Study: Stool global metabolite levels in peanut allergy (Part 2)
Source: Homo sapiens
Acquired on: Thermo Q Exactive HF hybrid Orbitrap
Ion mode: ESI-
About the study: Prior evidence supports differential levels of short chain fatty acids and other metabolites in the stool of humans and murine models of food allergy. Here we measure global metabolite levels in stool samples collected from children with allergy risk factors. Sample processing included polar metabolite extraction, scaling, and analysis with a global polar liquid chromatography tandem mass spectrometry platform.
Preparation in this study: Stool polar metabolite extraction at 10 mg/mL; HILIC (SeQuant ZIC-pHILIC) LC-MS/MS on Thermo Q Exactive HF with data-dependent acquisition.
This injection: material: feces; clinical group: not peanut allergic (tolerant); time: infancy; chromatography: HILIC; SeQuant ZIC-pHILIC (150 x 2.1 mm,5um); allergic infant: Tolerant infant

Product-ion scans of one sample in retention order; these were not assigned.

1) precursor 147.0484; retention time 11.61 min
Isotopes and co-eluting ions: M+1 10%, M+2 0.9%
ABUNDANT [above 50% of base peak]: 103.0586, 129.0381, 147.0489. LESS ABUNDANT [15-50%]: 102.0552. LOW ABUNDANCE [below 15%]: 77.9487.

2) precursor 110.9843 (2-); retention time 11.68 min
ABUNDANT [above 50% of base peak]: 78.9581. LOW ABUNDANCE [below 15%]: 110.9843.

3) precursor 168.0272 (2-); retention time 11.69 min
ABUNDANT [above 50% of base peak]: 168.0275. LESS ABUNDANT [15-50%]: 100.0395, 124.0067. LOW ABUNDANCE [below 15%]: 140.0320, 79.9563, 98.0241, 86.9692, 184.0232, 150.0171.

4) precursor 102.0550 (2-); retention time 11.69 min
ABUNDANT [above 50% of base peak]: 102.0552. LOW ABUNDANCE [below 15%]: 77.9383, 86.3584, 82.9892, 75.9057, 100.3801, 79.4085, 96.2196, 58.9328, 75.9101.

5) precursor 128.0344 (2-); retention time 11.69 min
ABUNDANT [above 50% of base peak]: 128.0345. LOW ABUNDANCE [below 15%]: 75.9648, 79.4726, 77.9381, 82.0289, 131.2095, 83.0128, 100.5917, 76.0154, 107.8737.

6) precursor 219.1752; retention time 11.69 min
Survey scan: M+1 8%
ABUNDANT [above 50% of base peak]: 219.1756. LOW ABUNDANCE [below 15%]: 156.0538, 107.8780, 156.0667, 77.9398, 203.1431, 139.8429, 83.8712, 58.0230.

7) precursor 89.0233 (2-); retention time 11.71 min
ABUNDANT [above 50% of base peak]: 89.0235. LOW ABUNDANCE [below 15%]: 71.0126, 70.4460, 87.0076, 54.1249, 83.5366, 70.6924, 79.8843, 67.3836, 101.1105.

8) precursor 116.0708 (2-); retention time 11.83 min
ABUNDANT [above 50% of base peak]: 116.0708. LOW ABUNDANCE [below 15%]: 133.9098, 107.8902, 70.7010, 80.1744, 83.8623, 77.9475, 76.5662, 83.8342, 64.4205.

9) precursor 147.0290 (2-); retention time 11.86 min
ABUNDANT [above 50% of base peak]: 147.0289, 87.0078, 103.0584, 129.0381, 85.0285. LESS ABUNDANT [15-50%]: 75.0077, 89.0234, 103.0392, 129.0191, 102.0552.

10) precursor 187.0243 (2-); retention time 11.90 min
ABUNDANT [above 50% of base peak]: 125.0236. LESS ABUNDANT [15-50%]: 187.0249, 99.0442, 143.0343. LOW ABUNDANCE [below 15%]: 143.0536, 145.0973, 115.0393.

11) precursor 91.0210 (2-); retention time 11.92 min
ABUNDANT [above 50% of base peak]: 74.9897, 93.0004. LESS ABUNDANT [15-50%]: 91.0211. LOW ABUNDANCE [below 15%]: 59.9662, 75.9609, 59.0125.

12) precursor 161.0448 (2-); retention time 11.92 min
ABUNDANT [above 50% of base peak]: 161.0450, 143.0343. LESS ABUNDANT [15-50%]: 117.0548, 99.0442, 71.0492. LOW ABUNDANCE [below 15%]: 115.0387, 73.0284, 59.0126, 71.0127, 101.0233.

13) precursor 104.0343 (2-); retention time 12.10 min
ABUNDANT [above 50% of base peak]: 74.0237, 72.0081, 104.0344.

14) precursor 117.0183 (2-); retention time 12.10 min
ABUNDANT [above 50% of base peak]: 73.0285. LOW ABUNDANCE [below 15%]: 117.0180, 71.0489.

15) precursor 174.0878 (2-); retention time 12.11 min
ABUNDANT [above 50% of base peak]: 131.0818. LESS ABUNDANT [15-50%]: 88.0394. LOW ABUNDANCE [below 15%]: 130.0502, 58.0288, 114.0189, 115.0029, 59.0129, 156.0296, 174.0878.

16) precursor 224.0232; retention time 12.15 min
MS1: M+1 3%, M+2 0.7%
ABUNDANT [above 50% of base peak]: 124.0066. LESS ABUNDANT [15-50%]: 79.9563. LOW ABUNDANCE [below 15%]: 224.0235.

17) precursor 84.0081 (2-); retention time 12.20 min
ABUNDANT [above 50% of base peak]: 80.0452, 76.4839, 76.3571, 73.2645, 73.1200, 70.4155, 70.3692, 69.9815, 70.7016, 70.1084.

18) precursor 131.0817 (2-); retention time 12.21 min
ABUNDANT [above 50% of base peak]: 131.0818. LOW ABUNDANCE [below 15%]: 87.0442, 83.6840, 58.9420, 77.9510, 76.6397, 80.0096, 87.6176, 138.5771, 64.4235.

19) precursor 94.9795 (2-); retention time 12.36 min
ABUNDANT [above 50% of base peak]: 76.9690. LESS ABUNDANT [15-50%]: 94.9796.

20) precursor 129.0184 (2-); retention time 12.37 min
ABUNDANT [above 50% of base peak]: 85.0285, 129.0186. LESS ABUNDANT [15-50%]: 101.0235.

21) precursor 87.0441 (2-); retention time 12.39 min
ABUNDANT [above 50% of base peak]: 87.0441. LOW ABUNDANCE [below 15%]: 70.5274, 73.5692, 70.5415, 76.7430, 73.5105, 76.8324, 80.1937, 76.8369, 70.4780.

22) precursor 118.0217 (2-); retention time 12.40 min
ABUNDANT [above 50% of base peak]: 74.0318. LESS ABUNDANT [15-50%]: 118.0217, 73.0284. LOW ABUNDANCE [below 15%]: 100.0110, 134.0561, 107.8776, 83.8283, 86.3620, 76.7705, 101.6898.

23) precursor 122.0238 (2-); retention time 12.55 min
ABUNDANT [above 50% of base peak]: 122.0237, 94.0285. LESS ABUNDANT [15-50%]: 78.0337, 100.6866. LOW ABUNDANCE [below 15%]: 77.9440, 96.2273, 75.9023, 72.7499, 75.9158, 75.9317.

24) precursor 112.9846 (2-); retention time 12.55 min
ABUNDANT [above 50% of base peak]: 68.9947. LOW ABUNDANCE [below 15%]: 112.9842.

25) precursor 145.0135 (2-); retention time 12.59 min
ABUNDANT [above 50% of base peak]: 101.0235. LOW ABUNDANCE [below 15%]: 76.5786, 83.6999, 77.9390, 80.0152, 91.8564, 80.0204, 76.5739, 156.2338, 145.0127.

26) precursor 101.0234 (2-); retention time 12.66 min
ABUNDANT [above 50% of base peak]: 56.9947. LESS ABUNDANT [15-50%]: 60.9918, 101.0232. LOW ABUNDANCE [below 15%]: 107.8778, 54.1257, 76.7835, 83.8527, 96.2235, 70.4894, 73.2416.

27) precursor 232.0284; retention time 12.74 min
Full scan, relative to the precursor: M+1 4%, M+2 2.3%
ABUNDANT [above 50% of base peak]: 116.0166. LESS ABUNDANT [15-50%]: 128.0167. LOW ABUNDANCE [below 15%]: 82.0288, 102.9851.

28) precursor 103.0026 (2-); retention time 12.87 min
ABUNDANT [above 50% of base peak]: 59.0128. LOW ABUNDANCE [below 15%]: 103.0027.

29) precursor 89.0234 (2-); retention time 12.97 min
ABUNDANT [above 50% of base peak]: 89.0235. LOW ABUNDANCE [below 15%]: 87.0076, 76.5580, 91.8841, 83.6669, 86.3680, 77.9480, 71.0126, 76.5447, 58.9388.

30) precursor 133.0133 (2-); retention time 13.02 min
ABUNDANT [above 50% of base peak]: 115.0028, 133.0134. LESS ABUNDANT [15-50%]: 71.0128. LOW ABUNDANCE [below 15%]: 72.9921, 89.0231.

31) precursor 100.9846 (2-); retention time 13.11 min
ABUNDANT [above 50% of base peak]: 56.9947, 60.9921. LOW ABUNDANCE [below 15%]: 82.6922, 107.8939, 75.6605, 75.6560, 90.7520, 77.9526, 75.6483, 75.6652.

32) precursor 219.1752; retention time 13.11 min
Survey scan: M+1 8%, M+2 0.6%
ABUNDANT [above 50% of base peak]: 219.1755. LOW ABUNDANCE [below 15%]: 155.8749, 58.9383, 107.8862, 77.9463, 111.8808, 97.0506, 206.8095, 184.1591, 80.8725.

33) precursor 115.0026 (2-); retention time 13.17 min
ABUNDANT [above 50% of base peak]: 71.0128. LOW ABUNDANCE [below 15%]: 115.0023, 79.3894, 83.0376, 86.3650, 83.0508, 72.7408, 91.1047, 91.1232, 75.9722.

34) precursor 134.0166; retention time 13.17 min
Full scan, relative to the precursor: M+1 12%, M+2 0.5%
ABUNDANT [above 50% of base peak]: 116.0061, 134.0169. LESS ABUNDANT [15-50%]: 72.0163. LOW ABUNDANCE [below 15%]: 71.0126, 73.9953, 107.8788, 79.9388, 58.9351, 79.9173.

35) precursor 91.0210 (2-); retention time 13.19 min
ABUNDANT [above 50% of base peak]: 74.9898, 93.0004. LESS ABUNDANT [15-50%]: 91.0211. LOW ABUNDANCE [below 15%]: 59.9662, 75.9612.

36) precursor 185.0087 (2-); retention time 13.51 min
ABUNDANT [above 50% of base peak]: 69.0336. LOW ABUNDANCE [below 15%]: 122.9664, 139.0032.

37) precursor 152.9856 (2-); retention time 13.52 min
ABUNDANT [above 50% of base peak]: 80.9642, 152.9857. LOW ABUNDANCE [below 15%]: 71.0129.

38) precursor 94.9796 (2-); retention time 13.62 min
ABUNDANT [above 50% of base peak]: 76.9690. LESS ABUNDANT [15-50%]: 94.9796.

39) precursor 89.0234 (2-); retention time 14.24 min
ABUNDANT [above 50% of base peak]: 89.0234. LOW ABUNDANCE [below 15%]: 71.0127, 96.2228, 86.3624, 64.1959, 70.6946, 64.4114, 57.4138, 92.0959, 83.5327.

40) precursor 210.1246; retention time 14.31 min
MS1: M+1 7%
ABUNDANT [above 50% of base peak]: 210.1248. LOW ABUNDANCE [below 15%]: 141.0662, 167.0453, 153.0664, 208.1088, 182.0921, 152.0583, 125.0345, 83.0604, 184.8332.

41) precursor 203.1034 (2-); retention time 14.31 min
ABUNDANT [above 50% of base peak]: 203.1037. LESS ABUNDANT [15-50%]: 159.1132, 185.0930. LOW ABUNDANCE [below 15%]: 185.0452, 141.0549, 145.0973, 133.7878, 142.0869, 157.0979, 74.0236.

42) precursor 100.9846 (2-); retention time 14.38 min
ABUNDANT [above 50% of base peak]: 56.9947, 60.9921. LOW ABUNDANCE [below 15%]: 79.9840, 76.6004, 107.8756, 76.4916, 70.3222, 70.3462, 70.3006, 76.4640.

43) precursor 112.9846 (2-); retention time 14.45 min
ABUNDANT [above 50% of base peak]: 68.9947. LOW ABUNDANCE [below 15%]: 112.9842.

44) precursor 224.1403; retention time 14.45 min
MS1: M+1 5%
ABUNDANT [above 50% of base peak]: 224.1406. LOW ABUNDANCE [below 15%]: 167.0457, 155.0821, 156.1089, 222.1246, 153.0666, 79.9082, 133.8412, 196.1093, 125.0348.

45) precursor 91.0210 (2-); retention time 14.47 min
ABUNDANT [above 50% of base peak]: 74.9898, 93.0004. LESS ABUNDANT [15-50%]: 91.0211. LOW ABUNDANCE [below 15%]: 59.9662, 75.9611.

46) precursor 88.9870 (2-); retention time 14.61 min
ABUNDANT [above 50% of base peak]: 60.9921, 88.9873. LOW ABUNDANCE [below 15%]: 71.0126, 96.2170, 107.8698, 76.4128, 79.6860, 67.2880, 70.1279, 76.1911.

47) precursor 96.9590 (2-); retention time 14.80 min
ABUNDANT [above 50% of base peak]: 96.9592. LOW ABUNDANCE [below 15%]: 78.9581, 79.9564, 78.9657, 76.9687.

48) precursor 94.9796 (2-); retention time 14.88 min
ABUNDANT [above 50% of base peak]: 76.9690. LESS ABUNDANT [15-50%]: 94.9796.

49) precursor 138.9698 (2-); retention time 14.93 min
ABUNDANT [above 50% of base peak]: 94.9799, 79.9564. LESS ABUNDANT [15-50%]: 138.9699.

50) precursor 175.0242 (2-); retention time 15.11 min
ABUNDANT [above 50% of base peak]: 157.0137. LESS ABUNDANT [15-50%]: 175.0245, 69.0335. LOW ABUNDANCE [below 15%]: 87.0442, 113.0236, 131.0341.

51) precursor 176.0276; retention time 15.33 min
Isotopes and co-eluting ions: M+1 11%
ABUNDANT [above 50% of base peak]: 158.0171. LESS ABUNDANT [15-50%]: 176.0280. LOW ABUNDANCE [below 15%]: 88.0476, 70.0369, 114.0265, 87.0437, 132.0370, 69.0331.

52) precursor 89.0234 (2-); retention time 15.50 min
ABUNDANT [above 50% of base peak]: 89.0234. LOW ABUNDANCE [below 15%]: 71.0126, 70.1985, 96.2210, 96.2273, 73.2003, 77.9392, 86.3592, 73.0982, 76.2529.

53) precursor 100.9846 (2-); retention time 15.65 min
ABUNDANT [above 50% of base peak]: 56.9948, 60.9921. LOW ABUNDANCE [below 15%]: 96.2238, 107.8734, 86.3593, 58.9333, 70.6932, 77.9411, 54.1259, 83.2596.

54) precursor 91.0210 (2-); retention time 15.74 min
ABUNDANT [above 50% of base peak]: 74.9898, 93.0004. LESS ABUNDANT [15-50%]: 91.0212. LOW ABUNDANCE [below 15%]: 59.9662, 75.9612.

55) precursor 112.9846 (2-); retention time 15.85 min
ABUNDANT [above 50% of base peak]: 68.9947. LOW ABUNDANCE [below 15%]: 112.9840.

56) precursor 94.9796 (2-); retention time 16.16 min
ABUNDANT [above 50% of base peak]: 76.9691. LESS ABUNDANT [15-50%]: 94.9797.

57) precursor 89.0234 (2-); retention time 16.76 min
ABUNDANT [above 50% of base peak]: 89.0235. LOW ABUNDANCE [below 15%]: 87.0074, 71.0125, 91.5420, 107.8824, 76.2269, 70.0754, 76.2972, 96.2238, 73.1612.

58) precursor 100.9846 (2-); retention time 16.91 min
ABUNDANT [above 50% of base peak]: 56.9948, 60.9921. LOW ABUNDANCE [below 15%]: 64.4129, 76.3470, 70.1454, 79.7798, 86.3599, 73.1361, 76.4229, 76.3573.

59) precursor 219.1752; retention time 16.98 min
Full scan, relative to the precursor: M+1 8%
ABUNDANT [above 50% of base peak]: 219.1756. LOW ABUNDANCE [below 15%]: 156.0798, 79.9675, 58.9298, 56.9688, 203.1456, 87.0751, 73.0899.

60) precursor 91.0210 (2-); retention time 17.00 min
ABUNDANT [above 50% of base peak]: 74.9898, 93.0004. LESS ABUNDANT [15-50%]: 91.0211. LOW ABUNDANCE [below 15%]: 59.9662, 75.9612.
